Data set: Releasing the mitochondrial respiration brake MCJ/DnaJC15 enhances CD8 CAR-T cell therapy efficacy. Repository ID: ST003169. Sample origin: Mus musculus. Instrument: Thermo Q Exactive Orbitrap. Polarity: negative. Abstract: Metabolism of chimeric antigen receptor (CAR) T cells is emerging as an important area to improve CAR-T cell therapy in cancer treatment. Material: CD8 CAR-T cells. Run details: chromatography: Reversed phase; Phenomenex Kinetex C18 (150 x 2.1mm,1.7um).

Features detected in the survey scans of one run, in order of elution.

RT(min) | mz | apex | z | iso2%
2.82 | 277.145 | 1.0e5 | - | -
2.82 | 99.045 | 8.8e4 | - | -
2.82 | 563.248 | 6.2e4 | - | -
2.82 | 93.824 | 5.6e4 | - | -
2.82 | 219.087 | 5.4e4 | - | -
2.82 | 298.247 | 5.1e4 | - | -
2.83 | 291.200 | 4.6e5 | - | -
2.83 | 223.028 | 2.2e5 | - | -
2.83 | 571.112 | 8.5e4 | - | -
2.83 | 469.283 | 8.2e4 | - | -
2.83 | 321.174 | 7.2e4 | - | -
2.83 | 294.183 | 6.2e4 | - | -
2.83 | 199.170 | 6.1e4 | - | -
2.83 | 165.056 | 5.7e4 | - | -
2.83 | 417.211 | 5.6e4 | - | -
2.83 | 180.034 | 3.2e5 | - | -
2.83 | 252.099 | 1.1e5 | - | -
2.83 | 369.268 | 1.0e5 | - | -
2.83 | 381.260 | 8.2e4 | - | -
2.83 | 433.335 | 5.5e4 | - | -
2.83 | 861.549 | 5.4e4 | - | -
2.84 | 585.360 | 7.3e4 | - | -
2.84 | 517.394 | 6.9e4 | - | -
2.84 | 243.160 | 6.3e4 | - | -
2.84 | 837.546 | 5.7e4 | - | -
2.84 | 155.866 | 4.9e4 | - | -
2.84 | 155.035 | 4.9e4 | - | -
2.84 | 83.025 | 1.2e5 | - | -
2.84 | 259.119 | 8.8e4 | - | -
2.84 | 227.093 | 6.2e4 | - | -
2.84 | 573.109 | 6.0e4 | - | -
2.84 | 373.297 | 6.0e4 | - | -
2.84 | 229.067 | 5.5e4 | - | -
2.85 | 113.024 | 9.9e4 | - | -
2.85 | 487.419 | 5.9e4 | - | -
2.85 | 119.933 | 5.7e4 | - | -
2.85 | 239.129 | 4.9e4 | - | -
2.85 | 812.541 | 5.7e4 | - | -
2.85 | 163.040 | 5.7e4 | - | -
2.85 | 79.957 | 5.2e4 | - | -
2.86 | 86.000 | 7.8e4 | - | -
2.86 | 729.626 | 5.8e4 | - | -
2.86 | 731.436 | 5.4e4 | - | -
2.86 | 215.033 | 5.2e4 | - | -
2.86 | 95.976 | 9.0e4 | - | -
2.86 | 217.108 | 5.6e4 | - | -
2.86 | 273.098 | 5.6e4 | - | -
2.87 | 365.246 | 2.5e5 | 1 | 36
2.87 | 280.236 | 1.4e5 | - | -
2.87 | 352.207 | 7.1e4 | - | -
2.87 | 344.175 | 5.4e4 | - | -
2.87 | 446.242 | 5.2e4 | - | -
2.87 | 199.098 | 8.7e4 | - | -
2.87 | 79.030 | 5.6e4 | - | -
2.87 | 375.278 | 1.4e5 | - | -
2.87 | 141.019 | 9.8e4 | - | -
2.87 | 87.020 | 6.3e4 | - | -
2.88 | 279.233 | 6.0e5 | - | -
2.88 | 609.528 | 1.6e5 | 1 | -
2.88 | 411.348 | 1.2e5 | - | -
2.88 | 323.220 | 6.2e4 | - | -
2.88 | 181.051 | 5.1e4 | - | -
2.88 | 394.333 | 1.4e5 | 1 | -
2.88 | 240.077 | 6.3e4 | - | -
2.88 | 110.036 | 5.2e4 | - | -
2.88 | 98.025 | 5.1e4 | - | -
2.89 | 369.269 | 1.2e5 | - | -
2.89 | 389.273 | 9.0e4 | - | -
2.89 | 79.957 | 5.5e4 | - | -
2.89 | 169.051 | 5.5e4 | - | -
2.89 | 131.035 | 6.9e4 | - | -
2.89 | 313.239 | 6.1e4 | - | -
2.89 | 337.205 | 5.0e4 | - | -
2.89 | 273.075 | 5.0e4 | - | -
2.90 | 419.320 | 6.2e4 | - | -
2.90 | 171.030 | 5.4e4 | - | -
2.90 | 726.544 | 5.7e4 | - | -
2.91 | 73.030 | 5.6e4 | - | -
2.91 | 779.506 | 5.5e4 | - | -
2.91 | 199.090 | 6.3e4 | - | -
2.91 | 786.673 | 6.3e4 | - | -
2.92 | 409.291 | 7.1e4 | - | -
2.92 | 517.278 | 5.6e4 | - | -
2.92 | 563.248 | 5.2e4 | - | -
2.92 | 415.306 | 5.1e4 | - | -
2.92 | 729.625 | 7.1e4 | - | -
2.93 | 88.004 | 1.7e5 | - | -
2.93 | 393.312 | 9.3e4 | - | -
2.93 | 669.299 | 6.6e4 | - | -
2.93 | 369.268 | 1.1e5 | - | -
2.93 | 433.333 | 8.2e4 | - | -
2.93 | 132.868 | 7.4e4 | - | -
2.93 | 342.173 | 7.3e4 | - | -
2.93 | 213.015 | 6.7e4 | - | -
2.93 | 793.502 | 6.2e4 | - | -
2.93 | 273.134 | 5.9e4 | - | -
2.93 | 429.108 | 5.6e4 | - | -
2.93 | 281.139 | 5.5e4 | - | -
2.93 | 183.103 | 5.5e4 | - | -
2.93 | 517.394 | 5.1e4 | - | -
2.93 | 534.354 | 5.0e4 | - | -
2.94 | 118.970 | 9.0e4 | - | -
2.94 | 313.239 | 5.8e4 | - | -
2.94 | 599.544 | 5.4e4 | - | -
2.94 | 229.108 | 5.1e4 | - | -
2.94 | 366.217 | 7.7e4 | - | -
2.94 | 417.212 | 5.9e4 | - | -
2.94 | 279.164 | 5.6e4 | - | -
2.95 | 323.220 | 9.4e4 | - | -
2.95 | 321.174 | 4.9e4 | - | -
2.95 | 389.296 | 2.8e5 | - | -
2.95 | 715.610 | 1.3e5 | 1 | -
2.95 | 411.234 | 7.4e4 | - | -
2.95 | 305.249 | 6.2e4 | - | -
2.95 | 723.517 | 5.9e4 | - | -
2.95 | 309.220 | 5.7e4 | - | -
2.95 | 213.077 | 5.7e4 | - | -
2.95 | 155.035 | 5.3e4 | - | -
2.96 | 389.326 | 3.9e5 | - | -
2.96 | 367.270 | 2.3e5 | - | -
2.96 | 207.106 | 9.6e4 | - | -
2.96 | 167.071 | 6.7e4 | - | -
2.96 | 315.181 | 5.4e4 | - | -
2.96 | 704.569 | 5.3e4 | - | -
2.96 | 97.066 | 5.3e4 | - | -
2.96 | 276.054 | 5.0e4 | - | -
2.96 | 209.118 | 4.9e4 | - | -
2.96 | 512.290 | 7.0e4 | - | -
2.96 | 779.506 | 5.9e4 | - | -
2.96 | 421.226 | 5.6e4 | - | -
2.96 | 369.269 | 1.1e5 | - | -
2.96 | 538.377 | 7.4e4 | - | -
2.97 | 299.259 | 1.7e5 | - | -
2.97 | 111.045 | 5.7e4 | - | -
2.97 | 812.537 | 5.4e4 | - | -
2.97 | 446.242 | 7.2e4 | - | -
2.97 | 335.236 | 5.7e4 | - | -
2.97 | 823.644 | 5.1e4 | - | -
2.98 | 112.986 | 6.2e5 | - | -
2.98 | 164.035 | 6.1e4 | - | -
2.98 | 572.328 | 5.6e4 | - | -
2.98 | 134.897 | 7.2e4 | - | -
2.98 | 137.987 | 6.0e4 | - | -
2.99 | 268.236 | 7.1e4 | - | -
2.99 | 223.098 | 6.5e4 | - | -
2.99 | 311.981 | 5.3e4 | - | -
2.99 | 369.269 | 1.0e5 | - | -
2.99 | 98.025 | 6.5e4 | - | -
2.99 | 792.532 | 6.5e4 | - | -
2.99 | 115.921 | 5.1e4 | - | -
3.00 | 180.034 | 2.6e5 | - | -
3.00 | 597.529 | 1.4e5 | 1 | -
3.00 | 381.338 | 8.5e4 | - | -
3.00 | 596.526 | 7.8e4 | - | -
3.00 | 461.349 | 7.6e4 | - | -
3.00 | 153.092 | 6.5e4 | - | -
3.00 | 659.378 | 5.4e4 | - | -
3.00 | 228.990 | 5.4e4 | - | -
3.00 | 267.233 | 2.7e5 | - | -
3.00 | 420.153 | 8.5e4 | - | -
3.00 | 521.387 | 7.1e4 | - | -
3.00 | 545.406 | 5.0e4 | - | -
3.00 | 93.001 | 6.0e4 | - | -
3.00 | 405.304 | 5.8e4 | - | -
3.00 | 137.036 | 5.3e4 | - | -
3.02 | 80.975 | 6.9e4 | - | -
3.02 | 514.359 | 6.7e4 | - | -
3.02 | 78.986 | 5.2e4 | - | -
3.02 | 572.482 | 1.4e5 | 1 | -
3.02 | 375.310 | 7.6e4 | - | -
3.02 | 487.419 | 6.0e4 | - | -
3.02 | 442.266 | 5.6e4 | - | -
3.02 | 353.228 | 5.0e4 | - | -
3.03 | 79.030 | 6.6e4 | - | -
3.03 | 239.129 | 5.3e4 | - | -
3.03 | 102.957 | 5.1e4 | - | -
3.03 | 222.121 | 6.2e4 | - | -
3.03 | 393.278 | 6.2e4 | - | -
3.03 | 211.988 | 5.0e4 | - | -
3.04 | 389.335 | 9.4e4 | - | -
3.04 | 390.295 | 6.0e4 | - | -
3.04 | 199.170 | 5.8e4 | - | -
3.04 | 517.394 | 5.7e4 | - | -
3.04 | 241.574 | 5.6e4 | - | -
3.04 | 754.503 | 5.1e4 | - | -
3.04 | 379.244 | 6.0e4 | - | -
3.04 | 629.368 | 6.0e4 | - | -
3.05 | 369.268 | 9.4e4 | - | -
3.05 | 389.273 | 9.3e4 | - | -
3.06 | 207.012 | 7.4e4 | - | -
3.07 | 126.905 | 2.0e5 | - | -
3.07 | 417.322 | 6.5e4 | - | -
3.07 | 680.549 | 5.8e4 | - | -
3.07 | 614.358 | 5.5e4 | - | -
3.07 | 199.090 | 7.4e4 | - | -
3.07 | 306.197 | 6.0e4 | - | -
3.07 | 726.544 | 6.0e4 | - | -
3.08 | 369.268 | 1.1e5 | - | -
3.08 | 207.106 | 1.1e5 | - | -
3.08 | 451.325 | 6.1e4 | - | -
